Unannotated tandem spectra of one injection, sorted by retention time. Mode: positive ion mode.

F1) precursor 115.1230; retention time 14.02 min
mz,intensity
55.055,39
57.058,8
72.081,100
74.096,22
98.097,5
115.123,5

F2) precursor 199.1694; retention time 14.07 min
mz,intensity
53.002,9
55.054,16
69.070,100
111.116,62

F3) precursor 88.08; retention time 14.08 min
mz,intensity
70.065,100
71.049,8
71.068,10

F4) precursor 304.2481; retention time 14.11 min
mz,intensity
53.002,6
55.055,11
69.070,72
111.116,100
199.168,13

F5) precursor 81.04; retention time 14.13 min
mz,intensity
53.898,4
53.998,31
54.034,100

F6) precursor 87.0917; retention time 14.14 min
mz,intensity
53.039,13
58.066,6
70.065,100
87.092,14

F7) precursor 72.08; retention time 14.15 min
mz,intensity
55.055,28
56.050,1
57.058,15
72.081,100

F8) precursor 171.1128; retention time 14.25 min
mz,intensity
55.055,12
57.058,8
72.044,25
72.081,8
84.081,8
89.071,14
108.080,13
111.092,17
125.107,100
171.113,96

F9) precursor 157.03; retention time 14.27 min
mz,intensity
56.965,100
70.065,12
113.107,42
114.091,8

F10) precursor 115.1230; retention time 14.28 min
mz,intensity
55.055,36
57.058,6
72.081,100
74.096,23
98.097,6

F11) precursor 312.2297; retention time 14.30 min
mz,intensity
98.984,100
128.954,16
155.047,10

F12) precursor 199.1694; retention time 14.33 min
mz,intensity
53.003,8
55.054,16
69.070,100
111.116,71

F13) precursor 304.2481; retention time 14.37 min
mz,intensity
53.002,5
55.055,12
69.070,78
111.116,100
199.169,12

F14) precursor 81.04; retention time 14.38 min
mz,intensity
53.998,28
54.034,100
75.943,4

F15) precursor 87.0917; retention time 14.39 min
mz,intensity
53.039,11
58.066,6
70.065,100
87.092,16

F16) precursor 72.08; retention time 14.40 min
mz,intensity
55.055,28
56.050,2
57.058,15
72.081,100

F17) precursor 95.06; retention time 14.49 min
mz,intensity
53.998,100
54.034,47
68.050,14
95.060,96

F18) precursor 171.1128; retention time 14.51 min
mz,intensity
55.055,5
57.058,11
72.044,21
84.081,9
89.071,8
108.080,12
111.092,17
125.108,100
171.113,85

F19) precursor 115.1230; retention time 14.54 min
mz,intensity
55.055,35
57.057,6
72.081,100
74.096,23
98.096,6
115.123,6

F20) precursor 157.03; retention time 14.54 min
mz,intensity
56.965,100
70.065,18
97.890,5
97.991,8
106.920,5
113.107,41
116.002,6
117.885,5
130.000,4
134.014,5

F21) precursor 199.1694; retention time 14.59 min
mz,intensity
53.003,7
55.055,15
69.070,100
83.086,5
111.116,67

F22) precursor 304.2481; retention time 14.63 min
mz,intensity
53.002,5
55.055,11
69.070,78
111.116,100
199.169,12

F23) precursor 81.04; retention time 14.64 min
mz,intensity
53.998,26
54.034,100

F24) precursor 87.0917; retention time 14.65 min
mz,intensity
53.039,12
58.065,6
70.065,100
87.092,15

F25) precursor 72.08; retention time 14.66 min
mz,intensity
53.039,1
55.055,25
57.058,14
72.081,100

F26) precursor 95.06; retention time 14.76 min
mz,intensity
53.998,98
54.034,54
68.050,26
95.060,100

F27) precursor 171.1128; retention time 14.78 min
mz,intensity
55.055,6
57.057,4
72.044,19
72.080,5
84.081,6
89.071,12
108.080,11
111.091,17
125.108,100
171.113,87

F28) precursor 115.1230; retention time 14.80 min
mz,intensity
55.055,35
57.058,5
72.081,100
74.096,20
98.097,6
115.123,5

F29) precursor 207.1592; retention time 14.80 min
mz,intensity
55.055,12
56.955,4
57.070,33
63.039,5
83.050,5
83.086,6
89.059,100
101.096,27
107.060,7
107.070,7
124.087,7
133.086,7
148.087,6
151.096,11
165.113,9

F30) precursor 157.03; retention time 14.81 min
mz,intensity
56.965,100
70.065,12
110.072,5
113.107,41

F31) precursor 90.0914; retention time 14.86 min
mz,intensity
70.065,14
72.081,100
73.084,7
90.091,49

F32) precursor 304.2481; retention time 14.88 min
mz,intensity
53.002,5
55.054,10
69.070,73
111.116,100
199.169,14

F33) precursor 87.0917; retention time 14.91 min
mz,intensity
53.039,11
58.065,6
70.065,100
87.092,16

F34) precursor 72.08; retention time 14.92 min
mz,intensity
55.055,24
56.050,2
57.058,15
72.081,100

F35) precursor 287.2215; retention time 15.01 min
mz,intensity
55.055,18
69.070,88
111.116,100
120.926,4

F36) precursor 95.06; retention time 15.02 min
mz,intensity
53.998,100
54.034,57
68.050,12
95.060,84

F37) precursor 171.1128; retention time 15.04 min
mz,intensity
55.055,9
57.058,9
72.044,27
84.081,6
89.071,13
100.112,4
108.081,16
111.092,20
125.107,100
171.113,80

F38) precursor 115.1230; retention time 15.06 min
mz,intensity
55.055,38
57.058,6
72.081,100
74.096,23
98.096,5
115.123,5

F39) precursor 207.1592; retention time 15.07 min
mz,intensity
53.003,6
55.055,12
57.070,23
83.060,6
85.870,5
89.060,100
101.096,11
107.070,7
124.088,6
128.914,6
133.086,13

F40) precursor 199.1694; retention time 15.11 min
mz,intensity
53.003,9
55.054,17
69.070,100
111.116,72
158.153,6

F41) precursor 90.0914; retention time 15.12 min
mz,intensity
70.065,10
72.081,100
73.084,8
90.091,46

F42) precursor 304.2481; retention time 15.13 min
mz,intensity
53.003,5
55.055,10
69.070,68
111.116,100
199.168,14

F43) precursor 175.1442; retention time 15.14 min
mz,intensity
60.081,17
70.065,100
116.071,35
175.145,5

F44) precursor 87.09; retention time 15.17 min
mz,intensity
53.039,13
58.066,6
70.065,100
87.092,18

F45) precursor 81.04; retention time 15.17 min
mz,intensity
53.998,42
54.034,100
74.954,6

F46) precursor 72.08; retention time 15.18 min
mz,intensity
55.055,25
56.050,1
57.058,13
72.081,100

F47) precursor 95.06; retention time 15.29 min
mz,intensity
53.998,100
54.034,48
68.050,11
69.049,5
95.060,86

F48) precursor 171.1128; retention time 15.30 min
mz,intensity
55.054,10
57.058,6
72.045,30
84.081,6
89.071,14
108.080,14
111.092,15
125.108,100
171.113,78

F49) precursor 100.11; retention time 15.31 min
mz,intensity
54.001,3
55.055,33
72.081,27
83.085,4
100.112,100

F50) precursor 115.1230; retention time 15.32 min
mz,intensity
55.055,37
57.057,8
72.081,100
74.096,21
98.096,5
115.123,4

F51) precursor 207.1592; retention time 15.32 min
mz,intensity
53.971,5
55.055,14
57.070,34
59.050,6
89.060,100
101.096,14
107.071,8
124.087,9
133.086,10
143.031,6
151.096,9

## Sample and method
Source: Homo sapiens
Mass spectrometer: Q Exactive
Smoking: ExSmoker
Extract: chloroform/methanol/water (1:3:1)
Material: urine
Clinical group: resistant hypertension patients
Method: pHILIC, Q Exactive, positive mode MS/MS
Dataset: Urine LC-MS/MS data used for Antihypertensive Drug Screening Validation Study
